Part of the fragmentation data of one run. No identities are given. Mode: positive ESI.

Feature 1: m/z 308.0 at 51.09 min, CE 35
175.0	9.94
177.0	5.98
180.1	3.18
202.0	30.62
203.1	4.12
208.1	6.32
209.1	13.38
216.0	3.16
223.1	4.20
238.0	3.81
244.1	93.36
245.1	27.44
246.0	2.38
266.0	78.32
267.0	8.66
280.0	100.00
281.0	12.55
289.1	2.85

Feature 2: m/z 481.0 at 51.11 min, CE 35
438.0	28.96
439.2	21.58
440.0	100.00
441.0	17.65
455.7	3.14
457.4	13.24
458.5	2.21

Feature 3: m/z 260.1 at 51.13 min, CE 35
98.0	100.00
99.0	6.03
140.0	4.09
218.0	2.18
242.1	62.55
243.1	9.08

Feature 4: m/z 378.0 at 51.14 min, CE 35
308.0	5.58
309.1	20.95
310.0	100.00
310.9	13.83

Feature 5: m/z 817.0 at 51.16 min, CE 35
242.0	7.03
244.2	3.79
344.0	8.69
344.9	2.02
346.0	17.00
348.0	4.80
437.9	36.74
439.0	12.50
440.0	100.00
441.0	15.41
442.0	36.94
443.0	2.48
444.0	4.06
455.4	3.10
457.6	5.87
458.7	2.20
459.6	2.03
532.0	5.60
533.9	15.00
535.9	3.93
617.0	2.80
619.0	7.26
621.2	2.15

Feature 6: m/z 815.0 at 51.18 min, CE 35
242.1	10.55
244.1	2.41
341.9	2.94
344.0	17.19
345.2	3.51
346.0	15.70
348.0	2.06
402.0	2.03
438.0	100.00
439.1	24.40
440.0	97.75
441.0	11.12
441.9	15.84
455.1	8.21
455.8	2.73
457.0	4.61
457.7	3.91
532.0	14.14
533.2	2.95
534.0	15.48
535.9	2.78
617.2	6.52
618.3	2.19
619.1	5.18
718.9	2.01
721.0	2.24

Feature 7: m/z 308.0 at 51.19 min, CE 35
175.1	9.89
177.1	3.76
180.2	3.83
202.0	32.50
203.1	3.40
208.1	10.34
209.2	12.93
222.9	3.94
237.9	3.85
244.1	90.33
245.1	24.89
246.1	3.41
265.9	70.51
267.0	8.95
280.0	100.00
281.1	12.57

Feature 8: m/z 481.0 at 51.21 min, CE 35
438.0	10.14
439.2	19.97
440.0	100.00
441.0	16.87
457.4	12.71

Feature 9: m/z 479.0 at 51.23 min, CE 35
438.0	100.00
439.0	15.60
455.5	9.99

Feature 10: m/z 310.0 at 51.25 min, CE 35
175.1	11.77
177.1	13.57
180.2	5.38
197.1	3.33
202.0	39.11
203.1	4.93
204.1	25.02
208.2	11.73
209.1	18.15
210.2	6.65
211.2	5.25
216.2	3.50
235.2	4.26
240.1	3.92
244.2	93.85
245.2	34.35
246.1	71.39
247.1	20.81
255.1	2.97
266.0	27.12
267.2	11.71
268.0	66.75
269.0	4.85
280.1	61.28
281.4	25.34
282.0	100.00
283.0	15.73
293.2	2.71

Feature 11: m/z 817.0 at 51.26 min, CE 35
242.1	5.62
244.1	3.43
344.0	10.33
345.9	15.30
347.9	8.57
402.0	2.93
438.0	38.01
439.1	9.42
440.0	100.00
441.0	21.84
441.9	45.12
443.0	4.04
444.0	3.27
455.4	3.00
457.2	2.69
457.9	4.40
459.1	2.13
532.0	4.86
534.1	10.61
535.0	4.04
536.0	8.97
617.2	2.61
619.2	5.40
621.1	3.27

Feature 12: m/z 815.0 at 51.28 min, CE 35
242.1	8.87
244.2	6.57
340.3	2.18
344.0	17.26
345.1	4.10
345.9	11.33
348.0	3.18
438.0	88.33
438.9	9.88
440.0	100.00
441.0	9.64
441.9	15.10
455.4	5.45
456.6	3.12
457.5	4.73
532.0	9.18
533.2	4.10
534.0	12.63
535.0	3.69
536.0	4.02
617.1	5.99
618.0	2.64
619.0	6.40
621.0	2.94

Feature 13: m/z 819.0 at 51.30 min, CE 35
242.0	7.04
244.1	6.65
344.1	5.44
345.3	2.10
346.0	19.95
347.0	4.30
348.0	12.16
438.0	20.83
439.4	6.11
440.0	100.00
441.0	19.03
441.9	89.06
442.9	14.49
444.1	15.14
457.4	6.91
459.5	7.35
532.1	2.16
534.0	13.18
535.0	3.63
536.0	9.37
536.9	2.87
538.1	2.46
619.0	6.62
620.0	2.24
621.0	4.84
723.0	2.96

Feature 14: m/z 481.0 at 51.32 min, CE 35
438.0	60.60
439.2	21.30
440.0	100.00
441.0	15.33
455.6	5.49
456.8	2.66
457.6	9.23

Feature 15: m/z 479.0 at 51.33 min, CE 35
437.9	100.00
438.9	18.73
455.2	5.52
455.9	4.36

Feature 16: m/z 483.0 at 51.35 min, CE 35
440.0	71.04
441.0	35.06
441.9	100.00
442.9	15.59
457.6	7.23
458.7	4.72
459.6	9.54

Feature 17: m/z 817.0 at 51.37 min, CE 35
242.1	5.99
260.0	2.41
344.1	8.45
345.2	2.45
346.0	15.45
347.1	2.75
348.0	9.31
438.0	47.17
439.0	6.88
440.0	100.00
441.0	27.00
441.9	40.26
443.0	7.20
444.0	4.65
455.6	4.99
457.5	6.83
458.7	2.05
532.0	6.81
534.0	12.93
535.0	4.40
536.0	4.83
619.1	4.97
621.2	2.02
721.0	2.59

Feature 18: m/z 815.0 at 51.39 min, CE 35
242.1	7.22
244.2	2.11
341.9	2.64
344.0	17.75
345.0	2.45
346.0	13.22
348.0	2.31
438.0	89.36
439.1	20.40
440.0	100.00
440.9	12.22
441.9	18.57
455.6	6.88
456.6	2.01
457.6	6.19
531.9	14.00
533.0	2.33
534.0	13.94
536.0	3.17
617.0	7.10
619.1	3.96
620.2	2.54

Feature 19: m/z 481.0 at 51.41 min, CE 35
438.0	7.51
439.1	19.73
439.9	100.00
441.0	18.98
456.9	4.55
457.6	7.34

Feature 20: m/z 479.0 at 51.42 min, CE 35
438.0	100.00
439.0	16.09
455.6	8.93

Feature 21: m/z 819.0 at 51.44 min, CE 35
242.1	4.38
243.2	2.73
244.2	5.09
344.1	8.55
345.0	3.41
346.0	24.11
347.0	2.79
348.0	14.48
350.1	2.02
438.0	18.36
439.4	10.48
440.0	100.00
441.1	28.32
442.0	90.53
443.0	17.86
443.9	13.21
455.4	2.11
457.6	10.38
458.8	2.80
459.7	6.41
531.9	4.30
534.0	15.73
534.9	4.87
536.0	12.48
538.0	2.90
618.9	4.92
621.1	5.46
722.9	2.39

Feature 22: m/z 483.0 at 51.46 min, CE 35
440.0	55.57
441.1	42.50
442.0	100.00
443.0	15.11
457.6	5.82
458.7	6.28
459.6	8.90

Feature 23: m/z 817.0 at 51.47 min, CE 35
242.0	7.85
244.2	3.66
344.0	9.84
345.1	2.18
346.0	17.98
346.9	2.49
348.0	5.58
438.0	45.00
439.2	13.77
440.0	100.00
441.0	18.26
441.9	33.15
443.0	4.06
455.5	3.41
457.5	6.06
532.0	6.79
533.9	14.65
535.0	2.92
536.0	4.57
617.1	2.38
619.0	6.24

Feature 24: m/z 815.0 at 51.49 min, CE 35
242.1	7.05
342.1	3.67
344.0	16.64
346.0	10.26
438.0	100.00
439.2	21.18
440.0	65.09
441.0	10.41
455.7	5.45
457.5	4.82
531.9	12.88
532.9	2.99
533.9	10.16
617.1	4.78
619.0	4.59

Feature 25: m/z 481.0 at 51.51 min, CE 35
437.9	24.71
439.0	12.84
439.9	100.00
440.9	18.23
455.5	3.01
456.9	3.46
457.6	8.56

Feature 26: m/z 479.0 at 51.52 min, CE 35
438.0	100.00
439.0	15.54
455.5	9.54

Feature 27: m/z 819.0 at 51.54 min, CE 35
242.1	7.26
244.2	5.74
344.1	7.14
345.2	2.40
346.0	18.74
346.9	2.33
348.0	16.50
438.0	22.83
439.2	7.50
440.0	100.00
441.2	25.78
442.0	85.50
443.0	12.43
443.9	17.08
445.0	2.42
457.4	5.34
459.4	4.71
531.9	3.33
533.9	15.26
534.9	3.82
535.9	12.23
536.9	2.58
537.9	2.24
619.0	6.15
621.1	3.46

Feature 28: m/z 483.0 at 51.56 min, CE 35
440.0	31.57
441.0	33.59
441.9	100.00
442.9	16.25
457.7	2.82
458.6	3.26
459.6	9.58

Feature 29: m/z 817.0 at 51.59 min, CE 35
242.0	7.29
244.1	4.77
308.1	2.54
344.1	12.31
346.1	16.28
347.0	3.50
348.0	7.29
438.0	37.04
439.1	15.10
440.0	100.00
441.0	23.56
441.9	56.15
443.2	3.55
444.1	5.43
457.6	4.79
459.8	2.82
532.0	3.61
533.9	23.05
535.0	3.68
536.0	5.98
617.2	2.06
619.2	4.26
621.0	3.66

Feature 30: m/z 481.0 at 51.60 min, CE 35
437.9	6.71
439.1	24.63
439.9	100.00
441.0	24.39
456.6	3.31
457.6	11.05
458.6	2.26

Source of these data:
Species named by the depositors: Lotus japonicus
Instrument: LTQ-FT (Thermo Fisher Scientific)
Run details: organism: Lotus japonicus; tissue: flower; ecotype: MG-20
Data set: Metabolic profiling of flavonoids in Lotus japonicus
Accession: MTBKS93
